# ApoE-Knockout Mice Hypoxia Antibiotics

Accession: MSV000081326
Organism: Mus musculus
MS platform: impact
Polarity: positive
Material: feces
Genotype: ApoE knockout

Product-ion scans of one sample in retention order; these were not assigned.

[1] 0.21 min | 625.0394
331.9536(3%) 393.9706(4%) 413.9750(4%) 415.9751(3%) 455.9863(5%) 475.9935(4%) 477.9892(8%) 540.0067(15%)
541.0088(5%) 558.0174(5%) 622.0286(100%) 623.0299(34%)

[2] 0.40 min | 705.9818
84.0827(7%) 84.9592(9%) 538.0159(7%) 561.9669(7%) 562.0146(10%) 582.0182(20%) 602.0200(77%) 603.0210(23%)
637.9869(11%) 667.9924(7%) 670.0021(15%) 685.9772(12%) 689.9979(11%) 705.9794(100%)

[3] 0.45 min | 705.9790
84.9611(13%) 352.0126(10%) 562.0134(9%) 582.0179(33%) 590.2026(11%) 602.0164(96%) 603.0272(9%) 620.8163(11%)
622.0227(13%) 665.9556(14%) 669.9954(10%) 685.9778(30%) 690.0050(16%) 705.9797(100%)

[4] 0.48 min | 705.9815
519.9931(13%) 527.4623(13%) 540.0096(12%) 582.0141(27%) 595.9975(13%) 602.0200(80%) 603.0236(17%) 622.0266(16%)
644.0186(16%) 669.9815(22%) 683.9935(13%) 685.9846(20%) 690.0010(25%) 705.9796(100%)

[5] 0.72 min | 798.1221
116.0496(3%) 146.0774(3%) 160.0768(100%) 161.0814(13%) 177.1045(10%) 178.1093(5%) 217.1151(3%) 478.0012(3%)
502.9119(4%) 569.0702(4%) 601.9683(3%) 606.2804(4%) 622.0271(14%) 623.0236(6%)

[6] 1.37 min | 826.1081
160.0706(5%) 180.1091(6%) 188.0717(30%) 189.0744(7%) 190.0782(4%) 205.0996(8%) 227.0905(4%) 475.0064(6%)
483.5424(5%) 616.8785(11%) 622.0280(100%) 623.0363(9%) 624.0254(6%) 823.8200(4%)

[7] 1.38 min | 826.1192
117.0602(4%) 146.0583(4%) 163.7931(4%) 188.0722(34%) 189.0754(6%) 205.0969(14%) 206.1071(4%) 470.0371(4%)
477.9854(4%) 540.0165(5%) 606.1288(5%) 607.1882(4%) 622.0271(100%) 623.0286(11%)

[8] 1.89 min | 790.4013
156.0662(31%) 196.0981(15%) 213.1240(43%) 215.1412(16%) 231.1321(100%) 234.1502(22%) 281.1149(19%) 299.1240(70%)
300.1244(19%) 317.1348(25%) 397.2444(20%) 510.3221(18%) 717.4117(23%) 719.3600(22%)

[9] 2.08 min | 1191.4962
337.2529(14%) 462.2670(100%) 463.2704(33%) 478.2604(13%) 480.2768(77%) 481.2808(23%) 498.2873(66%) 499.2907(20%)
516.2976(20%) 1013.5768(14%) 1014.5811(9%) 1031.5831(14%) 1032.5872(8%) 1111.5369(8%)

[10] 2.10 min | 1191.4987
337.2515(11%) 462.2668(100%) 463.2695(30%) 464.2671(8%) 480.2769(69%) 481.2801(22%) 498.2869(59%) 499.2893(21%)
516.2977(13%) 1013.5760(13%) 1014.5822(8%) 1031.5873(12%) 1032.5876(8%) 1111.5420(7%)

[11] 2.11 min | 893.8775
227.1438(5%) 319.2434(5%) 337.2520(19%) 338.2561(7%) 462.2661(100%) 463.2700(30%) 464.2674(7%) 478.2611(3%)
480.2753(45%) 481.2802(12%) 482.2754(5%) 498.2869(25%) 499.2899(7%) 516.2972(5%)

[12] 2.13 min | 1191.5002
337.2527(10%) 462.2668(100%) 463.2691(29%) 464.2683(7%) 480.2768(65%) 481.2799(17%) 498.2875(53%) 499.2908(17%)
516.2987(15%) 1013.5750(10%) 1014.5850(7%) 1031.5842(11%) 1032.5903(7%) 1111.5399(7%)
